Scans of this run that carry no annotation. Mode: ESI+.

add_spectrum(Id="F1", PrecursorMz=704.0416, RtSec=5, peak_list=[(602.024, 5), (644.012, 100), (645.007, 14), (646.016, 4)])

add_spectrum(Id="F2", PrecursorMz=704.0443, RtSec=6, peak_list=[(602.025, 7), (644.010, 100), (645.008, 18), (646.024, 5), (685.978, 6)])

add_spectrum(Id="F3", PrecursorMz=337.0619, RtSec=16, peak_list=[(103.984, 5), (120.002, 3), (132.004, 55), (133.009, 2), (134.018, 3), (138.052, 14), (146.019, 43), (147.023, 3), (160.035, 8), (164.029, 5), (174.013, 4), (175.046, 22), (178.008, 24), (182.041, 5), (189.061, 6), (190.011, 3), (191.076, 3), (203.042, 3), (203.077, 32), (204.025, 61), (204.079, 2), (205.028, 3), (217.057, 11), (221.052, 11), (221.089, 6), (229.053, 2), (233.050, 18), (235.067, 6), (247.064, 6), (261.046, 14), (262.051, 2), (265.066, 2), (279.057, 71), (280.059, 7), (293.072, 4), (337.062, 100)])

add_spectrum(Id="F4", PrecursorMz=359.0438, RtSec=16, peak_list=[(80.948, 2), (120.004, 2), (126.974, 11), (132.003, 27), (134.019, 2), (138.054, 5), (144.985, 3), (146.020, 11), (160.034, 7), (174.018, 2), (175.046, 8), (178.006, 6), (178.060, 2), (180.902, 2), (189.062, 5), (191.037, 3), (197.974, 2), (199.992, 33), (203.076, 2), (204.025, 24), (205.029, 2), (226.007, 8), (228.023, 2), (243.035, 6), (255.032, 23), (256.046, 2), (257.048, 21), (269.049, 100), (270.051, 9), (271.062, 4), (283.026, 6), (287.058, 4), (301.039, 31), (302.042, 4), (315.052, 8), (359.043, 55)])

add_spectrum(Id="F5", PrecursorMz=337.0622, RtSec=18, peak_list=[(103.985, 4), (132.003, 59), (134.018, 4), (138.052, 11), (145.985, 5), (146.018, 50), (160.035, 9), (164.031, 4), (174.015, 4), (175.046, 25), (177.060, 5), (178.009, 20), (182.043, 4), (187.046, 3), (189.062, 9), (191.075, 5), (203.039, 4), (203.077, 49), (204.025, 76), (204.079, 5), (205.027, 6), (217.055, 13), (221.051, 10), (221.089, 6), (231.057, 5), (233.052, 24), (235.067, 9), (247.066, 10), (261.046, 13), (271.050, 6), (279.057, 80), (280.060, 7), (281.065, 4), (293.077, 4), (317.057, 8), (337.062, 100)])

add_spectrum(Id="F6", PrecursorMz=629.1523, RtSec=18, peak_list=[(160.061, 2), (204.025, 2), (279.057, 2), (293.096, 2), (315.081, 11), (316.084, 1), (337.062, 100), (338.065, 12), (339.069, 2), (353.030, 1)])

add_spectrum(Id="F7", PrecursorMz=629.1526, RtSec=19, peak_list=[(160.060, 9), (204.026, 5), (217.054, 2), (247.066, 2), (258.976, 2), (275.061, 1), (279.061, 3), (293.049, 1), (293.098, 4), (294.100, 2), (315.080, 19), (316.080, 2), (337.062, 100), (338.066, 12), (339.071, 4), (537.029, 2)])

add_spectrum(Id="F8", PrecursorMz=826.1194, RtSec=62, peak_list=[(188.072, 38), (189.075, 6), (205.097, 20), (206.100, 4), (216.918, 2), (249.061, 7), (540.002, 3), (622.030, 100), (623.034, 12), (624.024, 2), (644.010, 4), (747.016, 3)])

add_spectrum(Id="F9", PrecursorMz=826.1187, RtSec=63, peak_list=[(188.070, 26), (189.075, 4), (205.096, 21), (207.063, 3), (249.060, 2), (539.999, 2), (622.029, 100), (623.031, 10), (624.040, 2), (644.019, 3), (746.995, 2)])

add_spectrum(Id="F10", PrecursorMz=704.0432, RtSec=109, peak_list=[(135.003, 4), (602.021, 6), (644.009, 100), (645.016, 14)])

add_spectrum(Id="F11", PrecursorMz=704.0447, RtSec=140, peak_list=[(135.006, 5), (602.015, 6), (644.008, 100), (645.021, 21), (646.019, 7)])

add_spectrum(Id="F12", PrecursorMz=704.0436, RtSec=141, peak_list=[(84.959, 5), (602.017, 8), (644.010, 100), (645.014, 22)])

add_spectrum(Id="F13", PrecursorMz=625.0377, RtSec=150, peak_list=[(331.953, 1), (393.971, 2), (413.976, 1), (415.971, 1), (455.988, 2), (475.995, 2), (477.988, 4), (540.006, 12), (541.007, 1), (558.015, 3), (622.029, 100), (623.031, 18)])

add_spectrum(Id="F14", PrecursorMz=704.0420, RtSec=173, peak_list=[(602.035, 4), (644.010, 100), (645.012, 16)])

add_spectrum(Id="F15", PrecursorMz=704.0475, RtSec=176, peak_list=[(602.010, 5), (644.010, 100), (645.018, 20)])

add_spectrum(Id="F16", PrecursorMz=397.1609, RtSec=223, peak_list=[(361.180, 5), (397.161, 100)])

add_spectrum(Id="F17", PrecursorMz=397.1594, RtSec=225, peak_list=[(361.187, 6), (397.159, 100)])

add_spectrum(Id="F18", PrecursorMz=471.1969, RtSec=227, peak_list=[(113.021, 1), (156.076, 3), (254.101, 2), (308.198, 1), (311.075, 1), (353.092, 2), (435.220, 6), (436.222, 2), (471.196, 100)])

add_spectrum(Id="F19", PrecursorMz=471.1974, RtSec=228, peak_list=[(156.077, 6), (311.080, 2), (353.093, 6), (435.221, 12), (471.197, 100)])

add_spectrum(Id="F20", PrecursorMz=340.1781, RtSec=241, peak_list=[(340.180, 100)])

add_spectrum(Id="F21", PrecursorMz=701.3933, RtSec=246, peak_list=[(644.013, 30), (701.392, 100)])

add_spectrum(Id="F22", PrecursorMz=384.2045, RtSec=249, peak_list=[(277.099, 13), (331.224, 10), (381.699, 12), (384.205, 100)])

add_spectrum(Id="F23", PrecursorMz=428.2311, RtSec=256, peak_list=[(89.060, 3), (133.087, 4), (160.991, 2), (207.051, 2), (218.099, 2), (233.077, 3), (425.236, 4), (425.279, 2), (425.725, 7), (428.231, 100)])

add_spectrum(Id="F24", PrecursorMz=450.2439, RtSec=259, peak_list=[(89.059, 2), (133.089, 2), (144.076, 2), (177.112, 4), (196.082, 2), (233.078, 2), (272.202, 2), (425.221, 2), (434.238, 2), (447.233, 5), (447.739, 4), (450.243, 100)])

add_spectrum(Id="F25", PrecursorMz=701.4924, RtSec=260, peak_list=[(644.009, 27), (645.012, 6), (701.495, 100)])

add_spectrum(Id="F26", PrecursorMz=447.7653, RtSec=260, peak_list=[(205.085, 100), (277.096, 89)])

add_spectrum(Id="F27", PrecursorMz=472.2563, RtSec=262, peak_list=[(133.087, 2), (177.114, 2), (291.210, 2), (469.248, 5), (469.756, 5), (470.252, 2), (472.257, 100)])

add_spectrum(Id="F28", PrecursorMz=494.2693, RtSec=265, peak_list=[(89.060, 1), (133.086, 3), (144.076, 2), (491.161, 4), (491.264, 3), (491.754, 1), (492.159, 3), (492.296, 6), (494.270, 100)])

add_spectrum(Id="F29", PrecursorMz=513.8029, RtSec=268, peak_list=[(188.104, 30), (188.917, 36), (511.306, 100), (512.254, 35)])

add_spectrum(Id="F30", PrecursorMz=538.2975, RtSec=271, peak_list=[(250.175, 2), (305.068, 2), (535.796, 3), (538.296, 100)])

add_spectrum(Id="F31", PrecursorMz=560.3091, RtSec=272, peak_list=[(89.061, 1), (133.086, 1), (177.112, 1), (306.151, 1), (387.218, 2), (557.302, 2), (560.309, 100)])

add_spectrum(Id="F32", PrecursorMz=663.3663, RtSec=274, peak_list=[(133.084, 4), (622.031, 19), (623.042, 4), (660.356, 6), (661.362, 5), (663.366, 100)])

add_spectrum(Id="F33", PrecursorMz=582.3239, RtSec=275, peak_list=[(166.088, 5), (582.320, 100)])

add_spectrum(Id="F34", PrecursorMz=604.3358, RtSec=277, peak_list=[(135.003, 4), (166.094, 3), (601.314, 3), (604.337, 100)])

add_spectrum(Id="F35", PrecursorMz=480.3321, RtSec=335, peak_list=[(129.053, 5), (316.264, 66), (317.267, 14), (334.277, 8), (480.331, 100)])

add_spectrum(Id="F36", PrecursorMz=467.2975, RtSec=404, peak_list=[(465.289, 16), (467.297, 100)])

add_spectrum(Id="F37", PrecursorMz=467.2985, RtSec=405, peak_list=[(464.272, 4), (465.284, 13), (467.298, 100)])

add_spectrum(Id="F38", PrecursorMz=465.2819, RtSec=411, peak_list=[(262.925, 13), (463.268, 49), (465.279, 100)])

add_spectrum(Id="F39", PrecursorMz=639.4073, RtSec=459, peak_list=[(339.220, 5), (357.231, 4), (637.401, 6), (639.406, 100)])

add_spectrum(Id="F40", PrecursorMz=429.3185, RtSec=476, peak_list=[(85.101, 5), (311.293, 16), (355.220, 7), (429.318, 100)])

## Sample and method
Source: Homo sapiens
Instrument: maXis
Preparation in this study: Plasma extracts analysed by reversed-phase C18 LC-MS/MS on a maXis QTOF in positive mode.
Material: blood plasma
Method: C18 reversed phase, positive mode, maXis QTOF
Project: ONR - Human-Plasma - QTOF
Keywords: human, plasma
Accession: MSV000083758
